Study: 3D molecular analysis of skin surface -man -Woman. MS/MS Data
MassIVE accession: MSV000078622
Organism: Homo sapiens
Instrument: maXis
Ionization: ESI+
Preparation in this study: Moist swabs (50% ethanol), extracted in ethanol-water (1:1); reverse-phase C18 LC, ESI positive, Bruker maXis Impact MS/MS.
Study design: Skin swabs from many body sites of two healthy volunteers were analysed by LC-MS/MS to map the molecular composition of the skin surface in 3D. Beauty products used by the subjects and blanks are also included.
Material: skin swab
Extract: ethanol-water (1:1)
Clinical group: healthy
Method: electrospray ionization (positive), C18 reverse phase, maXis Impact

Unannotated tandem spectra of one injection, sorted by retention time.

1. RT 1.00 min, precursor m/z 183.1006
- ++, 5 to 20%: 97.9670; 98.9693; 99.9497; 101.1250; 112.9383; 113.9664; 114.9377; 116.9579; 125.9931; 126.9645; 139.0733; 142.9607; 145.9301; 146.1045; 153.1316; 155.1031
- +++, over 20%: 141.9590; 181.0831; 183.0975

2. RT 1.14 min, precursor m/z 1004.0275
- ++, 5 to 20%: 301.8411; 339.3689; 395.7932; 414.8595; 432.8700; 497.8851; 572.4169; 614.2453; 617.8264; 626.9219; 628.9067; 657.6200; 713.7277; 753.7776; 808.8235; 830.8181; 831.2714; 942.3068; 943.7736; 943.8409; 944.7521; 945.0413; 945.4312; 945.9919; 946.2207; 955.9363
- +++, over 20%: 943.9842; 944.9855

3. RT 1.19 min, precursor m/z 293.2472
- ++, 5 to 20%: 84.9509; 105.8907; 111.0429; 123.0430; 123.9840; 129.0923; 137.0586; 139.0263; 140.1086; 143.9713; 144.9928; 149.0198; 156.9451; 157.8514; 160.0795; 161.0630; 161.1362; 201.0455; 222.0535; 245.9775; 248.0324; 249.0835; 254.9185; 274.2288; 275.2198
- +++, over 20%: 160.1335; 273.2182; 293.2448

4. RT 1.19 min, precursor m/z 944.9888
- ++, 5 to 20%: 940.5417; 942.6913; 942.7341
- +++, over 20%: 328.8237; 380.9258; 600.6000; 666.9100; 687.5320; 745.5277; 750.7915; 757.0865; 765.7301; 812.2112; 818.4166; 944.9940

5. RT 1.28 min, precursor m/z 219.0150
- ++, 5 to 20%: 217.1492; 217.1698
- +++, over 20%: 104.0070; 157.1022; 158.9208; 167.9183; 186.9311; 201.0089; 201.1782; 216.8063; 217.1089

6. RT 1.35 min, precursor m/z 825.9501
- ++, 5 to 20%: 240.0214
- +++, over 20%: 278.0339; 292.9184; 383.1470; 528.8182; 535.2355; 542.3447; 542.8454; 577.9630; 631.5395; 652.1303; 675.7637; 684.9308; 684.9673; 685.3423; 686.3482; 692.4462; 694.9569; 730.8801; 734.8831; 762.9353; 765.8459; 783.4319; 822.0075

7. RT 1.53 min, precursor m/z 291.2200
- +++, over 20%: 96.0355; 102.0959; 113.0123; 115.9571; 140.1102; 142.1220; 158.1140; 160.1350; 161.1312; 179.0305; 207.0670; 221.9883; 225.0499; 246.9649; 249.9795; 272.9306; 273.0720; 273.2164; 274.2012; 274.2242; 289.1972; 291.2214

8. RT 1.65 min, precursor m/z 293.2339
- ++, 5 to 20%: 123.0441; 139.0381; 139.0663; 147.0465; 162.0470; 231.8751; 244.8896; 247.0776; 273.2333; 274.2198; 291.2316
- +++, over 20%: 142.1201; 160.1336; 161.1414; 178.9907; 203.0768; 229.1647

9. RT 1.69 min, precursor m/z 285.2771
- ++, 5 to 20%: 193.9976; 201.0484; 223.2027; 225.2141; 233.8915; 243.0896; 243.2385; 268.2004
- +++, over 20%: 109.1032; 124.9720; 150.1399; 152.9888; 163.1483; 179.9076; 196.1740; 201.1867; 212.2127; 215.1976; 221.9230; 223.0927; 223.1313; 224.1015; 247.1775; 255.0710; 265.2136; 265.2492; 283.1576; 285.2768

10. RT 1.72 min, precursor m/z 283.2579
- +++, over 20%: 131.0055; 166.8189; 215.2005; 223.0927; 225.2201; 237.0645; 240.1539; 249.1715; 265.1812

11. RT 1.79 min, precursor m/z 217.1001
- +, up to 5%: 199.1230
- ++, 5 to 20%: 113.9671; 138.9490; 144.0861; 145.0863; 148.9738; 176.9306; 177.9352
- +++, over 20%: 92.9060; 217.1037

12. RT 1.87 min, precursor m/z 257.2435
- ++, 5 to 20%: 164.9173; 174.7929; 174.9640; 198.1946; 208.1391; 219.0097; 222.9888; 223.0394
- +++, over 20%: 126.0691; 150.0103; 163.1484; 170.9804; 183.9988; 188.0021; 192.8657; 196.0098; 238.1905; 239.1463; 255.1284; 257.2444
